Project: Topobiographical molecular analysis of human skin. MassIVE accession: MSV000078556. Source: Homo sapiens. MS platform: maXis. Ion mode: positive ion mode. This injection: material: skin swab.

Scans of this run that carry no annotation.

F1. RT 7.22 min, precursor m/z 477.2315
105.069:392 191.148:451 193.154:411 257.078:431 263.122:431 269.246:999 279.073:411 284.026:411 316.155:509 317.188:392

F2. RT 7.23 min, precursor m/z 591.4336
157.101:74 163.152:53 211.147:52 304.261:96 411.361:999 412.362:367 413.368:78 429.371:172 430.378:88 550.362:62

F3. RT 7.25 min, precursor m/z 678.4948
175.097:692 177.121:640 247.141:666 312.296:871 329.214:871 337.109:846 338.113:666 365.132:922 419.022:769 674.527:999

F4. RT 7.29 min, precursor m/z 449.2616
93.071:50 108.088:44 143.104:79 163.167:42 164.998:42 369.296:999 370.298:242 371.296:79 383.720:48 449.256:156

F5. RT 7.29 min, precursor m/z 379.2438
105.034:89 176.060:88 177.068:68 203.074:170 204.080:315 232.075:431 250.085:999 251.087:235 252.092:82 377.264:71

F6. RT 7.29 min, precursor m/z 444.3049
114.951:73 133.086:128 134.091:77 151.097:262 167.109:70 215.167:70 347.314:999 348.320:319 384.199:105 385.188:96

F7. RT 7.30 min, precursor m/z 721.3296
123.042:62 124.080:99 133.085:96 177.090:75 221.136:69 233.076:94 250.088:62 377.216:73 591.364:69 721.321:999

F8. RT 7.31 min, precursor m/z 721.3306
105.032:999 133.085:522 204.081:511 221.141:409 232.074:738 250.086:534 311.286:431 365.136:500 385.443:420 422.876:386

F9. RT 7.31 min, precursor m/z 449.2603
108.088:69 137.134:58 143.106:66 204.076:61 353.282:61 363.076:64 369.296:999 370.302:421 384.192:111 449.254:109

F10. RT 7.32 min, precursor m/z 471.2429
107.964:476 119.087:571 135.086:618 211.208:500 263.984:476 284.264:476 327.183:500 339.224:999 451.375:500 461.745:666

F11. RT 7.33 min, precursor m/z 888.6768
157.124:689 178.110:431 215.165:827 311.295:999 411.317:448 450.273:431 553.206:448 835.750:431 872.641:534 885.072:895

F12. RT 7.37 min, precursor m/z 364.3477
107.069:114 133.085:293 139.146:109 141.168:179 151.097:999 152.099:189 243.099:114 250.086:119 347.314:855 348.320:259

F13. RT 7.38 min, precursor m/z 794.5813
133.088:537 332.212:283 336.757:264 402.051:292 551.622:283 679.459:349 790.626:999 791.601:962 791.918:292 791.966:283

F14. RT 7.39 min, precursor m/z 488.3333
117.070:101 121.102:90 141.113:98 195.124:128 196.132:101 203.178:90 391.340:999 392.348:312 406.785:105 485.935:94

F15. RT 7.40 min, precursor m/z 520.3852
188.103:105 281.055:105 283.261:999 284.266:234 322.178:101 468.343:109 491.305:97 511.863:218 512.869:153 514.332:125

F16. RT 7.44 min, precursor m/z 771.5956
115.111:341 117.090:178 173.153:999 174.156:208 175.132:143 231.195:579 233.172:104 289.236:171 291.214:94 347.276:173

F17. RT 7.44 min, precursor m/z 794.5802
175.148:182 283.263:999 389.253:327 505.331:258 543.391:182 781.527:333 790.616:798 791.619:584

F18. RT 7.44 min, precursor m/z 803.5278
99.040:391 230.905:318 235.056:347 283.266:854 284.267:304 311.293:637 312.292:579 312.317:318 799.562:999 801.586:536

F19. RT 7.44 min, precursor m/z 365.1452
97.971:699 187.994:633 189.004:699 195.085:633 195.123:633 258.240:866 323.161:999 343.174:500 347.321:566 363.168:533

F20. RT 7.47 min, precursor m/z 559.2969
142.938:999 146.093:360 261.113:386 283.267:719 309.288:453 455.334:519 479.329:613 480.333:453 480.417:453 557.387:400

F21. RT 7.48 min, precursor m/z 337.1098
145.099:666 149.020:696 151.092:666 200.042:817 252.123:605 273.135:696 273.194:666 325.133:605 329.193:727 335.247:999

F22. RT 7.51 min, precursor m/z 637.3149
102.067:373 147.116:567 163.015:522 183.101:388 251.193:358 337.023:999 383.385:373 501.374:895 582.251:745 592.076:388

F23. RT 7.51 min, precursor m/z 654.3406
133.087:190 138.084:131 177.111:109 221.136:143 309.193:115 337.024:308 393.087:268 469.120:174 637.310:999 638.317:585

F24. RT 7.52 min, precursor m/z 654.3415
147.118:162 175.011:106 260.995:114 337.021:214 338.031:95 393.083:138 581.251:141 637.306:999 638.306:571 639.302:111

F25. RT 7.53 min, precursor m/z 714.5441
221.138:39 241.201:38 283.263:824 284.265:289 569.357:39 662.170:43 697.503:234 698.511:113 699.509:44 714.535:999

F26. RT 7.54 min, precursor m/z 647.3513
142.939:595 177.111:871 221.137:850 270.134:701 283.252:829 347.680:637 527.395:913 528.384:999 543.375:723 567.380:595

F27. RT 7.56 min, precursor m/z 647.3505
142.938:379 177.113:436 337.098:356 455.326:356 499.349:356 527.392:999 529.395:448 543.393:574 545.401:367 567.381:632

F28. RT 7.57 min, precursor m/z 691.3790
142.940:329 221.142:268 243.144:280 277.069:341 413.371:292 423.375:280 571.417:999 573.418:292 589.427:402 591.413:353

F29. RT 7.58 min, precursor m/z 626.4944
133.086:92 283.261:999 284.266:181 285.268:117 366.257:71 545.399:480 546.406:223 547.408:131 609.456:253 610.457:101

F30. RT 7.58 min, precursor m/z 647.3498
124.085:595 239.086:761 265.096:738 283.259:999 299.249:595 527.389:999 528.395:832 543.390:952 567.400:832 567.448:713
